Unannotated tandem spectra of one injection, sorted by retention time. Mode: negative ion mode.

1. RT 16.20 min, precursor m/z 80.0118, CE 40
strong (>30%): 53.634

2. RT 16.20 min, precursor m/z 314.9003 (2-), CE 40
strong (>30%): 188.940 400.868
medium (5-30%): 56.996 206.950 228.932 294.904

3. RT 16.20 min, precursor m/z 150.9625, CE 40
strong (>30%): 136.017
medium (5-30%): 91.019 107.050 108.021 121.029
weak (<5%): 92.027 93.035

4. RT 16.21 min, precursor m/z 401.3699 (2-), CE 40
strong (>30%): 188.940 294.904
medium (5-30%): 189.943 206.950 312.914
weak (<5%): 56.996 295.907

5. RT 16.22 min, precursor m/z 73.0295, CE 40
strong (>30%): 73.029
weak (<5%): 63.915 65.390

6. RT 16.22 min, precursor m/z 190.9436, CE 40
strong (>30%): 56.996 190.944
medium (5-30%): 59.985 61.989 84.991 162.960 188.940
weak (<5%): 59.000

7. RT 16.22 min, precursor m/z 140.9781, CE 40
strong (>30%): 51.102 60.136 64.357 67.228 71.188 86.975 87.561 88.672 139.357

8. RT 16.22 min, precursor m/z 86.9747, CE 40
strong (>30%): 78.959

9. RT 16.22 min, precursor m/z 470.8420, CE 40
strong (>30%): 470.842
medium (5-30%): 66.024 287.344 304.249 452.830

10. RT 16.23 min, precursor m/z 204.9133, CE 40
strong (>30%): 56.996 59.014 204.913
medium (5-30%): 59.985 72.970
weak (<5%): 82.975 99.006

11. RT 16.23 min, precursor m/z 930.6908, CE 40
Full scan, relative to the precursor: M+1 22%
strong (>30%): 294.904 400.869 930.688
medium (5-30%): 79.871 87.956 93.029 188.940 506.832 612.799 715.727 827.740

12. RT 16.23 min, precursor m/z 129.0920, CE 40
strong (>30%): 129.092
medium (5-30%): 74.039 81.493 87.520

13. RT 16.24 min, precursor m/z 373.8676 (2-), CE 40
strong (>30%): 76.980 373.868
medium (5-30%): 56.996 78.959 188.939 227.601 370.875
weak (<5%): 52.618 59.355 59.985 80.390 90.934 100.449 102.414 124.002 304.242 352.862 400.870 567.771 703.752 735.728

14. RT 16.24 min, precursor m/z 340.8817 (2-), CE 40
strong (>30%): 320.886
medium (5-30%): 76.980 78.959 188.939 227.264 304.244 340.881
weak (<5%): 320.929 370.873

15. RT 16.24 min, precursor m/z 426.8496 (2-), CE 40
strong (>30%): 426.850
medium (5-30%): 76.980 188.939
weak (<5%): 81.199 96.534 116.961 130.291 228.551 304.233 373.865 411.487 446.837 535.716 751.222

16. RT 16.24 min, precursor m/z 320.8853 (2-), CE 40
strong (>30%): 78.959 260.893 298.906 320.887
medium (5-30%): 76.980 116.972 188.939 338.898 342.896 364.877
weak (<5%): 134.983

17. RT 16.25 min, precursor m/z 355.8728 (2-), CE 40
strong (>30%): 188.939 294.904
medium (5-30%): 56.996 204.914 206.951 310.877 400.868 416.843
weak (<5%): 227.126 304.252

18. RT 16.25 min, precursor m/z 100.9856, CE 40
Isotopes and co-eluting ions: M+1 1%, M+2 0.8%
strong (>30%): 56.996 60.993
medium (5-30%): 57.272 59.561

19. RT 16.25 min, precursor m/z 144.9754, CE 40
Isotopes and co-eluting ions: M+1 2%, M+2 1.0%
strong (>30%): 57.498 58.130

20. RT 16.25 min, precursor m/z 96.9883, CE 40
strong (>30%): 56.996
medium (5-30%): 78.959 78.967

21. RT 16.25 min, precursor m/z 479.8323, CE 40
strong (>30%): 76.980 188.940 479.833
medium (5-30%): 64.995 227.079 227.100 276.052 304.253 356.186 426.851

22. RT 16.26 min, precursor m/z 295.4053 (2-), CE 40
strong (>30%): 188.939
medium (5-30%): 56.996 206.950
weak (<5%): 312.914 400.868

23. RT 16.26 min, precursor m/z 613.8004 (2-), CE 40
strong (>30%): 400.869 401.871 613.801
medium (5-30%): 188.939 189.942 227.012 294.903 295.907 506.834 507.837
weak (<5%): 85.185 96.812 139.379 150.733 190.942 281.165 304.269 312.914 402.872 423.138

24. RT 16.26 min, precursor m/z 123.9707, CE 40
strong (>30%): 56.599 56.995 57.737 69.382 78.959 118.720

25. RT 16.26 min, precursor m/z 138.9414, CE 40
strong (>30%): 56.996 59.985 109.025 115.921

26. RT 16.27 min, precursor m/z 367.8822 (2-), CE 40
strong (>30%): 188.940 294.904 400.868
medium (5-30%): 56.995 228.932 334.897 347.886
weak (<5%): 206.951 312.914

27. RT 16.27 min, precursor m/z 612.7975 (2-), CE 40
strong (>30%): 188.940 294.904 400.868 612.798
medium (5-30%): 506.833
weak (<5%): 312.916

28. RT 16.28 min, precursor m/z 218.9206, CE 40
strong (>30%): 78.959
medium (5-30%): 76.980

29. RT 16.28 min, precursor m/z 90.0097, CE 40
strong (>30%): 90.010
weak (<5%): 87.113

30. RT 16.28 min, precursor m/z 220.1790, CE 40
strong (>30%): 205.123 220.179
medium (5-30%): 148.053
weak (<5%): 78.959

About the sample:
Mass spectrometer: Thermo Q Exactive HF-X Orbitrap
Run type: pooled QC
Method: negative ion data-dependent MS/MS
Sample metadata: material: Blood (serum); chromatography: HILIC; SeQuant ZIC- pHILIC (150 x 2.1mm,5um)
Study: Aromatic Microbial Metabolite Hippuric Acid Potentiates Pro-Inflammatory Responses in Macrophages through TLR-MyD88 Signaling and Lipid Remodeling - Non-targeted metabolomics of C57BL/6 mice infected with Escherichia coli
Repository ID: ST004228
